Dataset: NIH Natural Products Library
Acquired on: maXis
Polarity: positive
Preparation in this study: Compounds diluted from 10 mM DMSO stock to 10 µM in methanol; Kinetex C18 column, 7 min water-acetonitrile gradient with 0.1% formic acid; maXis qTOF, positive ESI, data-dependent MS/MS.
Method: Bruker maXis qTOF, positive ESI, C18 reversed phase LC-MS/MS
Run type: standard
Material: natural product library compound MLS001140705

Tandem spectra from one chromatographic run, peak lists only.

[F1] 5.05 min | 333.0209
Faint, 0-8%: 279.079; 232.072; 221.049; 218.059; 209.045; 189.053; 175.040; 174.062; 173.062; 162.068; 151.039; 149.060; 134.073; 117.071; 105.074 | Moderate, 8-33%: 278.070; 250.079; 219.067; 192.071; 163.075; 161.059; 148.053; 147.045; 115.055 | Intense, 33-100%: 277.070; 249.076; 191.071; 190.061

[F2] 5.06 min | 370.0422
Moderate, 8-33%: 302.053; 284.103; 279.156; 267.326; 257.918; 256.107; 244.099; 244.077; 243.093; 242.096; 241.006; 236.072; 213.094; 212.087; 211.072; 186.104; 185.094; 184.086; 182.062; 159.088; 157.101; 156.045; 154.094; 143.079; 136.952; 115.052 | Intense, 33-100%: 255.104; 241.086

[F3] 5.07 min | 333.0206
Moderate, 8-33%: 278.074; 273.153; 250.076; 221.093; 219.064; 209.040; 207.817; 191.097; 189.048; 175.047; 170.060; 162.069; 158.922; 157.920; 134.074; 131.052; 124.082; 121.061; 117.076; 115.055; 107.088; 106.074; 95.101 | Intense, 33-100%: 277.070; 249.074; 191.068; 190.063; 145.067

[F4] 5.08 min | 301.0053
Moderate, 8-33%: 283.097; 256.092; 255.103; 243.099; 242.096; 221.258; 212.080; 197.093; 197.058; 186.100; 185.086; 184.099; 181.066; 170.099; 159.093; 158.080; 156.015; 155.052; 153.063; 145.065; 144.078; 142.060; 128.066; 127.895; 113.060; 97.996 | Intense, 33-100%: 241.083; 213.087

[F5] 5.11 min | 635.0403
Moderate, 8-33%: 416.830; 340.143 | Intense, 33-100%: 564.924; 551.111; 462.692; 392.152; 352.168; 351.166; 350.901; 350.143; 343.816; 339.949; 338.149; 337.147; 335.130; 334.136; 304.229; 299.116; 297.113; 292.892; 284.190; 281.105; 175.046; 174.055; 156.045; 154.062; 142.065; 128.978

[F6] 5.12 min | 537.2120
Moderate, 8-33%: 371.242; 370.120; 307.257; 295.107; 275.005; 184.078 | Intense, 33-100%: 535.129; 454.089; 415.373; 408.924; 406.409; 383.124; 369.186; 361.857; 360.847; 355.048; 353.049; 348.854; 320.871; 315.761; 310.886; 296.068; 291.093; 280.928; 184.097; 179.140; 134.991; 132.996

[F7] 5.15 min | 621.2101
Intense, 33-100%: 619.405; 613.707; 606.363; 558.927; 530.790; 479.120; 472.859; 435.183; 429.279; 420.834; 398.233; 393.442; 374.112; 343.156; 326.885; 298.130; 296.088; 284.875; 283.104; 282.906; 271.133; 242.841; 231.874; 217.121; 213.014; 154.072; 126.094; 117.063

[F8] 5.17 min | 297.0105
Moderate, 8-33%: 295.219; 279.093; 270.129; 269.116; 269.086; 234.981 | Intense, 33-100%: 294.034; 283.124; 281.105; 271.111; 268.114; 255.089; 183.867; 183.083; 183.015; 170.086; 168.057; 158.059; 156.041; 154.060; 150.028; 149.031; 144.167; 144.076; 143.993; 142.068; 141.918; 128.050

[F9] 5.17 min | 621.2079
Moderate, 8-33%: 593.119; 577.854; 572.122; 565.098; 561.103; 482.288; 462.815; 442.914; 436.970; 392.013; 356.835; 350.118; 349.117; 326.153; 322.988; 317.195; 276.082; 264.198; 258.119; 242.832; 214.105; 184.099 | Intense, 33-100%: 619.409; 595.108; 491.788; 347.940; 174.054; 149.872

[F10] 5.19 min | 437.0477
Intense, 33-100%: 435.270; 435.157; 426.162; 411.160; 391.147; 366.959; 336.084; 318.870; 307.114; 296.122; 289.079; 288.963; 276.085; 240.870; 240.089; 221.056; 216.051; 208.964; 175.166; 164.929; 149.020; 146.032; 144.086; 143.070; 142.062; 129.068; 122.051; 108.086

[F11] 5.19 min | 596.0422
Moderate, 8-33%: 593.866; 580.593; 579.223; 578.212; 497.787; 451.196; 440.208; 437.190; 395.105; 370.870; 330.909; 321.220; 311.131; 310.135; 306.863; 304.854; 303.109; 296.818; 285.133; 271.114; 177.142; 97.113 | Intense, 33-100%: 439.198; 302.873; 297.111; 296.121; 291.102; 158.061

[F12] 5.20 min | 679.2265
Moderate, 8-33%: 489.434; 373.184; 330.138; 110.045 | Intense, 33-100%: 679.236; 619.240; 574.385; 565.117; 562.154; 530.208; 476.835; 474.760; 474.218; 452.097; 443.970; 436.180; 396.863; 370.812; 329.242; 317.819; 312.153; 304.979; 304.823; 243.981; 239.133; 193.044; 135.002

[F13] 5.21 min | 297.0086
Faint, 0-8%: 194.951 | Moderate, 8-33%: 195.029; 143.072; 97.996 | Intense, 33-100%: 268.261; 264.095; 256.109; 253.260; 243.161; 166.043; 158.062; 147.892; 142.060; 141.018; 140.921; 128.051; 115.058

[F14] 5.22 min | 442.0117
Intense, 33-100%: 428.380; 410.172; 395.157; 367.009; 338.292; 323.224; 307.103; 304.069; 303.893; 298.129; 296.124; 283.117; 282.114; 272.890; 271.121; 269.111; 258.068; 255.091; 224.878; 208.958; 179.087; 176.069; 170.073; 160.118; 144.076; 142.088; 135.072; 95.084

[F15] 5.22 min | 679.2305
Intense, 33-100%: 676.113; 666.835; 653.550; 641.073; 624.427; 620.966; 620.043; 605.147; 572.099; 571.118; 565.122; 559.459; 542.121; 529.951; 487.248; 447.871; 426.158; 420.291; 399.246; 385.027; 354.995; 338.852; 303.893; 273.160; 255.975; 240.950; 196.170; 192.944

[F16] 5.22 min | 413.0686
Moderate, 8-33%: 395.105; 381.178; 330.008; 279.000; 211.938 | Intense, 33-100%: 327.133; 326.259; 326.140; 292.963; 283.097; 282.109; 255.103; 241.087; 226.864; 154.079; 101.929

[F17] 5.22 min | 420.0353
Moderate, 8-33%: 274.002; 238.909 | Intense, 33-100%: 368.803; 364.919; 356.159; 335.275; 297.916; 283.096; 280.941; 278.953; 255.097; 250.175; 243.968; 243.086; 242.089; 241.083; 215.128; 213.089; 205.015; 192.017; 182.074; 159.068; 141.098; 140.037

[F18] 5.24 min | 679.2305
Intense, 33-100%: 677.112; 676.563; 640.232; 638.576; 596.201; 562.263; 548.217; 530.093; 529.255; 483.097; 462.909; 438.206; 433.209; 398.217; 397.831; 385.183; 379.059; 364.170; 332.896; 301.849; 300.150; 267.101; 226.903; 212.094; 202.994; 165.920; 111.094; 107.972

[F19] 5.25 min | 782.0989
Moderate, 8-33%: 617.677; 566.229; 537.397; 493.272; 486.813; 483.222; 411.177; 387.095; 272.019; 227.957; 156.948 | Intense, 33-100%: 627.016; 560.754; 527.123; 500.097; 473.313; 453.206; 441.893; 441.174; 426.257; 381.088; 380.091; 355.186; 280.098; 271.118; 256.106; 238.884; 211.914

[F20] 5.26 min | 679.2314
Intense, 33-100%: 677.537; 676.683; 676.015; 672.139; 647.610; 630.454; 589.311; 583.205; 567.210; 557.629; 550.363; 545.383; 536.800; 505.344; 500.864; 493.493; 490.685; 439.211; 438.194; 437.186; 430.070; 425.148; 389.232; 382.251; 362.990; 344.089; 338.852; 241.921

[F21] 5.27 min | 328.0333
Moderate, 8-33%: 288.162; 284.183; 282.976; 281.112; 268.271; 268.104; 258.129; 257.136; 257.100; 256.147; 247.882; 231.105; 229.103; 195.179; 171.092; 168.078; 167.073; 166.062; 158.085; 154.057; 146.991; 145.086; 144.077 | Intense, 33-100%: 283.122; 271.125; 256.099; 157.072; 142.064

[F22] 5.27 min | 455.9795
Moderate, 8-33%: 421.120; 396.130; 396.099; 395.137; 339.952; 319.012; 314.238; 166.061; 115.033; 111.080 | Intense, 33-100%: 454.232; 438.127; 427.272; 395.093; 369.847; 342.084; 276.070; 248.103; 237.097; 236.212; 236.086; 235.079; 228.065; 225.099; 204.972; 198.070; 187.144; 146.024

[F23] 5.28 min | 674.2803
Moderate, 8-33%: 444.159; 324.923 | Intense, 33-100%: 670.896; 648.091; 640.735; 567.148; 565.129; 556.163; 514.853; 459.025; 439.178; 437.211; 412.194; 412.077; 410.983; 405.971; 400.918; 351.815; 350.126; 331.213; 330.912; 297.133; 271.163; 236.969; 233.176; 175.122; 149.061; 115.075

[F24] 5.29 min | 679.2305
Intense, 33-100%: 676.088; 675.550; 674.629; 674.014; 652.309; 645.991; 537.400; 509.130; 487.317; 473.712; 468.170; 466.342; 432.133; 425.251; 421.949; 414.776; 410.164; 389.241; 353.145; 350.115; 331.278; 288.903; 262.087; 217.006; 155.072; 155.010; 132.059; 129.048

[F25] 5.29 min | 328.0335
Moderate, 8-33%: 284.124; 282.126; 282.100; 281.138; 268.095; 259.105; 254.090; 227.143; 167.073; 160.073; 158.088; 157.076; 145.091; 145.009; 122.132; 116.050; 115.055 | Intense, 33-100%: 283.119; 271.126; 269.111; 257.104; 256.103; 166.067; 156.070; 144.079; 143.068; 142.066; 130.064

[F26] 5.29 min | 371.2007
Moderate, 8-33%: 331.101; 316.848; 312.231; 288.960; 270.780; 269.264; 267.824; 267.219; 228.983; 212.155; 209.897; 159.123; 95.082 | Intense, 33-100%: 324.055; 268.264; 240.008; 211.214; 163.811

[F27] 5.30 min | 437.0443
Moderate, 8-33%: 307.714; 307.215 | Intense, 33-100%: 435.183; 432.522; 411.149; 400.181; 395.109; 356.395; 337.111; 312.044; 303.130; 295.185; 226.088; 218.098; 211.819; 196.991; 186.924; 128.985; 121.041

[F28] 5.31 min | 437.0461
Moderate, 8-33%: 428.154; 399.083; 390.864; 306.919; 299.978 | Intense, 33-100%: 398.158; 397.110; 347.139; 342.891; 342.232; 335.108; 303.118; 299.134; 297.896; 269.874; 259.091; 247.068; 244.074; 236.094; 224.067; 198.822; 197.002; 195.101; 172.028; 141.025; 133.062; 112.078

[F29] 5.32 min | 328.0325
Faint, 0-8%: 256.740; 242.184 | Moderate, 8-33%: 321.003; 310.136; 300.078; 286.112; 281.112; 272.135; 269.103; 268.264; 238.024; 196.028; 194.871; 173.899; 169.078; 166.146; 166.069; 162.936; 158.083; 157.071; 144.085; 143.063; 116.068 | Intense, 33-100%: 283.123; 271.124; 257.114; 256.095; 142.068

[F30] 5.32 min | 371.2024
Moderate, 8-33%: 369.327; 343.131; 322.874; 313.157; 297.100; 291.147; 272.043; 269.269; 246.868; 230.077; 222.004; 215.087; 195.953; 173.986; 169.075; 164.148; 155.062; 146.936; 135.081; 130.909 | Intense, 33-100%: 268.264
